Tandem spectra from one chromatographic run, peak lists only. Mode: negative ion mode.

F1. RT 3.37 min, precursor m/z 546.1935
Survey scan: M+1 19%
minor (5–25 %): 92.1175 103.9192 150.0414 217.9213 250.0510 473.1591 | major (25–60 %): 429.1757 | dominant (> 60 %): 146.9744 190.9642 349.2755

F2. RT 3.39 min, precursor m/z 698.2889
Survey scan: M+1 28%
minor (5–25 %): 54.9728 58.9706 97.8987 127.9897 165.0673 273.1111 | dominant (> 60 %): 61.9873

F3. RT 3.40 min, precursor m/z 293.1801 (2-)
trace (≤ 5 %): 60.6252 217.5065 244.9831 252.9892 272.9966 | major (25–60 %): 96.9592 | dominant (> 60 %): 293.1798

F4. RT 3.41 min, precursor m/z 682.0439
trace (≤ 5 %): 110.0240 205.1872 | minor (5–25 %): 50.0053 119.1303 213.0146 219.0228 268.1754 285.1274 330.6878 402.0469 447.1382 448.1419 453.0347 653.2996 654.3024 682.0373 | dominant (> 60 %): 78.9581

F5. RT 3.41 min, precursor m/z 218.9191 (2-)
minor (5–25 %): 60.6459 60.6489 63.6587 70.1034 82.9296 132.9904 171.0037 | major (25–60 %): 160.8411 170.9869 175.0379 190.9913 198.9821 217.0984 | dominant (> 60 %): 174.9897 178.9928 198.9999 217.1249

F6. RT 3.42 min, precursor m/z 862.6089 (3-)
minor (5–25 %): 435.0273 | dominant (> 60 %): 216.8924

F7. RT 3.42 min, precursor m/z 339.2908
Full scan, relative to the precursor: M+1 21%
trace (≤ 5 %): 54.9045 184.0190 216.8607 258.9987 270.9996 278.9879 290.9878 298.9956 318.9791 | minor (5–25 %): 183.0126 216.8859 | dominant (> 60 %): 339.2910

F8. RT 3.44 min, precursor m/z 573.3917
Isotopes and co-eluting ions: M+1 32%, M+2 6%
trace (≤ 5 %): 78.9581 242.0814 363.0812 | minor (5–25 %): 224.0694 513.3682 | dominant (> 60 %): 288.2931

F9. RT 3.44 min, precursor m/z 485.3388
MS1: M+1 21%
trace (≤ 5 %): 78.9581 140.0110 | minor (5–25 %): 196.0378 215.0673 485.3429 | dominant (> 60 %): 288.2931

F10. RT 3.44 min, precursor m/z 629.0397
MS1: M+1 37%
trace (≤ 5 %): 51.9837 60.9193 60.9223 70.9174 162.8385 295.9427 557.2278 609.0329 | minor (5–25 %): 215.0515 | dominant (> 60 %): 629.0396

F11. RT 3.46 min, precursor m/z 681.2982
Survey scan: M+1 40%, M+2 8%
trace (≤ 5 %): 333.9878 | minor (5–25 %): 68.0991 146.0918 285.1271 301.7032 447.1362 453.0375 653.3044 | major (25–60 %): 681.2971 | dominant (> 60 %): 78.9580

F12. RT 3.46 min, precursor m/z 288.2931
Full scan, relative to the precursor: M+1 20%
trace (≤ 5 %): 267.9924 268.9833 | dominant (> 60 %): 288.2931

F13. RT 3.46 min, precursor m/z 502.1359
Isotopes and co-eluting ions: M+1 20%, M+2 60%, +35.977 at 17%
trace (≤ 5 %): 159.8775 162.8386 197.8947 302.7011 442.1554 502.1340 | minor (5–25 %): 141.8675 155.8830 157.8620 168.8911 | major (25–60 %): 125.8724 126.8802 | dominant (> 60 %): 429.1064

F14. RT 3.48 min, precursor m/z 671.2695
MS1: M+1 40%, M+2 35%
dominant (> 60 %): 64.9393 86.0983 88.0836 103.9820 303.1281 315.7059 486.2101 565.9828

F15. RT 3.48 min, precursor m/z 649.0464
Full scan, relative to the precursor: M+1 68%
trace (≤ 5 %): 60.9179 60.9216 213.0148 301.7038 367.0215 387.0279 434.0274 563.4642 580.0444 629.0403 | minor (5–25 %): 435.0237 | dominant (> 60 %): 649.0463

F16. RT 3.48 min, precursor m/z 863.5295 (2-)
major (25–60 %): 207.5115 367.0158 440.1889 580.0461 629.0273 | dominant (> 60 %): 435.0231 703.1246

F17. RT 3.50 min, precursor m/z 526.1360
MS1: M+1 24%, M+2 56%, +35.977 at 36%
trace (≤ 5 %): 155.8832 159.8778 197.8944 526.1412 | minor (5–25 %): 141.8670 157.8628 168.8913 215.1906 215.2164 | major (25–60 %): 126.8803 | dominant (> 60 %): 125.8724 453.1065

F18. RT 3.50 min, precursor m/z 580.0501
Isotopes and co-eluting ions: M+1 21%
trace (≤ 5 %): 54.0284 56.9821 61.9327 78.9581 219.1079 219.1335 356.9865 388.9160 491.0440 559.0341 560.0469 | minor (5–25 %): 367.0349 | dominant (> 60 %): 580.0504

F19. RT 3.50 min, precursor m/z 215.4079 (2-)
trace (≤ 5 %): 50.0536 62.2611 65.8998 89.8841 147.0045 167.0064 169.5122 170.8709 170.9439 171.1023 | minor (5–25 %): 60.5667 116.9947 126.8800 128.9948 153.1279 159.0424 166.9921 182.8588 195.0061 197.1185 219.1247 | major (25–60 %): 157.8626 194.9871 | dominant (> 60 %): 125.8724

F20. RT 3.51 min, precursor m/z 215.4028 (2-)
trace (≤ 5 %): 76.5078 78.9178 96.9589 111.0236 167.0092 170.8710 172.6553 186.9968 195.9907 | minor (5–25 %): 60.7847 116.9948 126.8801 128.9949 153.1278 157.8628 159.0412 166.9922 171.1021 182.8594 195.0067 | major (25–60 %): 194.9870 | dominant (> 60 %): 125.8724

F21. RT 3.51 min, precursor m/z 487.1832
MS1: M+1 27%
trace (≤ 5 %): 173.0579 198.0410 214.0500 219.0423 290.3364 | minor (5–25 %): 78.9580 140.0112 196.0380 487.1842 | major (25–60 %): 73.0397 259.1068 288.2929 290.2996 | dominant (> 60 %): 289.2965

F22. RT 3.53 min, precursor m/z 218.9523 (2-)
minor (5–25 %): 50.0583 56.8259 60.9192 66.7333 67.0278 107.2472 127.8698 129.8668 132.9898 135.0237 154.9919 157.8853 159.8942 160.8414 171.0044 175.0374 179.0112 201.8354 | major (25–60 %): 170.9871 178.9926 190.9917 198.9818 | dominant (> 60 %): 174.9896 198.9995

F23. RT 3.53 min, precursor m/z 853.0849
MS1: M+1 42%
minor (5–25 %): 243.9503 | major (25–60 %): 213.0157 | dominant (> 60 %): 60.9210 301.7057 703.2588 853.0938

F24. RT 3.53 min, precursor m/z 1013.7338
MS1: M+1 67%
minor (5–25 %): 78.9580 106.0163 139.8917 196.0378 518.6696 703.3248 852.1550 | major (25–60 %): 485.3378 | dominant (> 60 %): 288.2938

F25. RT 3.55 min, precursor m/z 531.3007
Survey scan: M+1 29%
trace (≤ 5 %): 79.0031 458.1112 | minor (5–25 %): 96.9590 216.1557 216.1829 | dominant (> 60 %): 531.3010

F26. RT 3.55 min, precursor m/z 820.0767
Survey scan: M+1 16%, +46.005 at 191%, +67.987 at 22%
minor (5–25 %): 91.1181 155.9011 158.1662 276.2033 | dominant (> 60 %): 820.0820

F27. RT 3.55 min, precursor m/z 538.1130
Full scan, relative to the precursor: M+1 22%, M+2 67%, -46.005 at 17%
minor (5–25 %): 61.8909 66.0872 126.8799 141.8675 163.9361 168.8920 196.0389 289.2986 426.9215 486.1406 | major (25–60 %): 125.8723 288.2936 | dominant (> 60 %): 429.1068

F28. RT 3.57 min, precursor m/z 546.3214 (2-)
trace (≤ 5 %): 57.0981 60.9224 67.2983 78.9585 79.6573 91.8467 150.0413 214.0492 258.5142 | minor (5–25 %): 60.9194 281.2499 | dominant (> 60 %): 349.2753

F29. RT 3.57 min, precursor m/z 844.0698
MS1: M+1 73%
major (25–60 %): 61.0692 213.2357 630.2558 | dominant (> 60 %): 60.9159 702.5117

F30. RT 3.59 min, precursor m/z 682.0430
trace (≤ 5 %): 70.8794 87.0212 115.8464 186.8594 228.9114 307.8517 | minor (5–25 %): 143.0109 229.0098 285.1279 447.1312 650.0524 654.3026 | major (25–60 %): 213.0142 682.0457 | dominant (> 60 %): 78.9580 453.0341

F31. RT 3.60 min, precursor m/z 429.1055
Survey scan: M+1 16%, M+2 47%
trace (≤ 5 %): 127.8698 128.8771 142.8749 148.9085 388.9865 408.9992 | minor (5–25 %): 157.8625 215.9820 216.0091 | major (25–60 %): 125.8724 | dominant (> 60 %): 126.8803 429.1058

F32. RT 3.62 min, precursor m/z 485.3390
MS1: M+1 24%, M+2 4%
trace (≤ 5 %): 78.9581 140.0111 214.0485 | minor (5–25 %): 196.0381 215.2111 485.3395 | dominant (> 60 %): 288.2932

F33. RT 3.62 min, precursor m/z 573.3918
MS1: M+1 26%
trace (≤ 5 %): 152.9949 162.8391 168.0431 206.7993 242.0802 | minor (5–25 %): 78.9582 224.0705 513.3689 | dominant (> 60 %): 288.2930

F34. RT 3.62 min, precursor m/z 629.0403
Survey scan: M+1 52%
trace (≤ 5 %): 55.9366 60.9221 160.8413 302.9696 | minor (5–25 %): 215.0424 215.0688 | dominant (> 60 %): 629.0397

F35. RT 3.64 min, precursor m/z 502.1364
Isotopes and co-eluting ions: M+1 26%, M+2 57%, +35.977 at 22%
trace (≤ 5 %): 60.9208 159.8786 502.1357 | minor (5–25 %): 141.8676 155.8835 157.8626 168.8911 | major (25–60 %): 125.8725 126.8803 | dominant (> 60 %): 429.1064

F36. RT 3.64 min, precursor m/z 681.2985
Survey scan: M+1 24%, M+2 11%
minor (5–25 %): 137.0038 143.0107 163.7980 222.9211 229.0098 285.1249 447.1342 470.1682 650.0468 | major (25–60 %): 213.0146 452.0370 653.3021 681.3010 | dominant (> 60 %): 78.9580 453.0341

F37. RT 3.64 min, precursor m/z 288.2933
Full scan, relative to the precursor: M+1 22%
trace (≤ 5 %): 60.9197 160.8413 240.9877 248.9975 267.9948 268.9846 | dominant (> 60 %): 288.2931

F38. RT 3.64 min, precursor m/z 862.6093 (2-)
minor (5–25 %): 60.8072 62.4872 64.2580 66.8424 94.8030 99.0030 106.4649 122.4025 141.7797 161.2090 224.8177 428.2481 435.0193 592.4504 755.3822 | major (25–60 %): 213.0150 215.4930 | dominant (> 60 %): 215.4669

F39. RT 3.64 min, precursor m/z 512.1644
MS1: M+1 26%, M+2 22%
minor (5–25 %): 103.9194 122.8931 123.9003 127.8721 141.9117 147.9855 200.8769 283.9227 313.8010 452.9840 | major (25–60 %): 148.9094 439.1367 | dominant (> 60 %): 180.9352 287.2866 395.1461

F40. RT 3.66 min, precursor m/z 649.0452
trace (≤ 5 %): 213.0154 254.1960 311.2155 367.0215 371.2184 580.0521 629.0374 | minor (5–25 %): 435.0218 | dominant (> 60 %): 649.0464

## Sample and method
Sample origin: Danio rerio
MS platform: Thermo Q Exactive HF-X Orbitrap
Study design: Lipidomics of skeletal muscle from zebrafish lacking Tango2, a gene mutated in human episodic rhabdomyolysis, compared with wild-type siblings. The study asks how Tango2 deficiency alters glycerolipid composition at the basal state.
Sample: material: muscle; genotype: wild type; method: reversed phase C18, positive/negative switching, lipidomics; time: 4 weeks; chromatography: Reversed phase; ACQUITY UPLC BEH C18 (100 x 2.1mm,1.7um)
Title: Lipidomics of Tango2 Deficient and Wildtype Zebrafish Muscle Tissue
